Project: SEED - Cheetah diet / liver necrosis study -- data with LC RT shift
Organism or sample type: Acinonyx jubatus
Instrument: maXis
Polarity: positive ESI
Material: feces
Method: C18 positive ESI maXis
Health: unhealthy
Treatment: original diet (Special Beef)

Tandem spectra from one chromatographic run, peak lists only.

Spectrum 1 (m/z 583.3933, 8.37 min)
strong (>30%): 583.3923
weak (<5%): 331.2076 447.2840 516.2854 558.0181 581.3663

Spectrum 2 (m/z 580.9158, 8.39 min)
strong (>30%): 331.2142 447.2892

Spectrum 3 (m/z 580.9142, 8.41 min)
strong (>30%): 117.0919 505.3349

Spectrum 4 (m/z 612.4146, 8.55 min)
strong (>30%): 612.4132
weak (<5%): 184.8877 447.2807

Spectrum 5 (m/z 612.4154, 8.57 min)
strong (>30%): 612.4147
weak (<5%): 228.0865 389.2403

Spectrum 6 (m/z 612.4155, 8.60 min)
strong (>30%): 612.4140
weak (<5%): 175.1340 447.2963 505.3324

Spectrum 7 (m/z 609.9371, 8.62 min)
strong (>30%): 389.2479 447.2953 505.3354

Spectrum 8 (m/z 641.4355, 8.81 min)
strong (>30%): 641.4370
weak (<5%): 121.0136 137.0078 153.0029 155.0201 171.0156 389.2559 391.3066 447.2948 475.1931 621.4113

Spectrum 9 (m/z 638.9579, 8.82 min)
strong (>30%): 117.0885 153.0071 171.0175 175.1322 233.1744 331.2116 389.2509 447.2985 505.3335

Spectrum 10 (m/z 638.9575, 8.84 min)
strong (>30%): 137.0061 171.0108 391.3008

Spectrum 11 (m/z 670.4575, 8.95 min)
strong (>30%): 670.4573
medium (5-30%): 137.0101 171.0138
weak (<5%): 154.0034 644.5892

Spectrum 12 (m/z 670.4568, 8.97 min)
strong (>30%): 670.4593
weak (<5%): 137.0077 153.0034 155.0197 171.0124 333.7855 334.7878 352.8011 389.2545 391.3047 419.3390 447.2974 644.5908

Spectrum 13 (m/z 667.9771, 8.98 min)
strong (>30%): 121.0137 137.0087 155.0214 171.0133 331.2106 391.3074 447.2932 497.2822 505.3325

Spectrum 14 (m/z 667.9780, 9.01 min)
strong (>30%): 121.0136 171.0153 175.1371 352.8028 369.8148 391.3039 419.3373 448.3018 643.5822 644.5988
medium (5-30%): 313.2032

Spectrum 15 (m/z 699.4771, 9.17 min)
strong (>30%): 699.4785
weak (<5%): 371.2433 391.3054 447.2968 621.4178 643.6035

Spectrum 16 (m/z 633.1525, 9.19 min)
strong (>30%): 633.1507
medium (5-30%): 223.0629 357.0687
weak (<5%): 167.0571 208.0320 224.0671 225.0611 227.0399 281.0525 282.0481 285.0087 299.0714 301.0669 343.0158 355.0708 356.0703 358.0757 359.0702 361.0278 373.0961

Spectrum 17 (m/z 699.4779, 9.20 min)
strong (>30%): 699.4751
weak (<5%): 137.0108 389.2487 447.2935 679.4565

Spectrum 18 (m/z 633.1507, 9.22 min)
strong (>30%): 633.1501
medium (5-30%): 224.0660 225.0616 299.0656 301.0632 355.0753 356.0753 357.0700
weak (<5%): 73.0476 162.9065 207.0336 223.0665 227.0367 266.9957 281.0500 285.0123 287.0055 300.0720 302.0610 343.0202 358.0741 361.0267

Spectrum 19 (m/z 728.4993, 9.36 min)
strong (>30%): 728.4969 728.9960

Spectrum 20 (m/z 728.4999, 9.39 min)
strong (>30%): 728.4979
medium (5-30%): 284.8178

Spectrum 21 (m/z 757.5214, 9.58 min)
strong (>30%): 757.5203
medium (5-30%): 284.8107
weak (<5%): 190.9041

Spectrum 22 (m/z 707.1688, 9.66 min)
strong (>30%): 707.1714
medium (5-30%): 356.0707
weak (<5%): 287.0131 301.0592 355.0720 357.0776 358.0707

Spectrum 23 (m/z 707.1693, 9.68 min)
strong (>30%): 707.1689
medium (5-30%): 223.0621 355.0689 356.0689 357.0699
weak (<5%): 224.0668 225.0500 267.0009 268.9914 281.0540 283.0501 285.0133 286.0097 299.0629 300.0605 301.0603 343.0150 358.0651 359.0295 361.0306 431.0968 432.0844

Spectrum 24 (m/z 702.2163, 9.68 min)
strong (>30%): 223.0643 299.0617 355.0706 356.0719 359.0292
medium (5-30%): 149.0457 224.0661 225.0446 266.9992 281.0509 285.0102 300.0631 341.0178 342.0165 357.0672 360.0342 361.0270 371.0990 372.1052 429.0881 430.0892 431.0929

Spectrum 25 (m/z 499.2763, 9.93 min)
strong (>30%): 499.2752
medium (5-30%): 121.0140 137.0080 284.8159 497.2777 497.3717
weak (<5%): 242.8461

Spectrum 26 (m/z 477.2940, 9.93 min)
strong (>30%): 253.0434 309.1046 365.1702
medium (5-30%): 137.0101 147.1172 251.0476 254.0475 271.0514 307.1115 310.1091 366.1756 461.2679
weak (<5%): 82.9450 106.0693 121.0151 171.0116 177.0100 255.0529 363.1663 421.2218

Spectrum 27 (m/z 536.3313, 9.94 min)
strong (>30%): 253.0437 282.2809 309.1061 365.1690
medium (5-30%): 254.0440 281.2979 283.2824 299.3047 310.1094 327.1186 366.1765 383.1779 421.2308 426.7918 499.2737
weak (<5%): 115.9653 271.0612 300.3093 318.7959 336.8050 422.2368 500.2799

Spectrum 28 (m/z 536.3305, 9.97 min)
strong (>30%): 282.2799 309.1053 365.1684
medium (5-30%): 253.0435 281.2968 283.2824 299.3048 300.3088 310.1082 363.7980 366.1680 421.2322 499.2733
weak (<5%): 147.1113 254.0442 256.2630 327.1222 381.8143 383.1820 408.7854 426.7993 497.2803

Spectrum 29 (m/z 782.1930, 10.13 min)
strong (>30%): 782.1910
medium (5-30%): 223.0644 301.0598 355.0702 356.0708 357.0696 361.0254
weak (<5%): 225.0441 285.0092 286.0081 287.0085 299.0620 300.0655 302.0588 343.0141 358.0700 359.0313 359.0683 360.0624 373.1000 429.0898 431.0909

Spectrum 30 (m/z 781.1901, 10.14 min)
strong (>30%): 781.1888
medium (5-30%): 73.0487 223.0645 225.0449 281.0510 285.0118 299.0617 300.0602 301.0576 355.0706 356.0730 357.0667 358.0703 359.0277 360.0288 361.0285 373.0993 431.0888
weak (<5%): 224.0675 341.0196 362.0228 371.1031
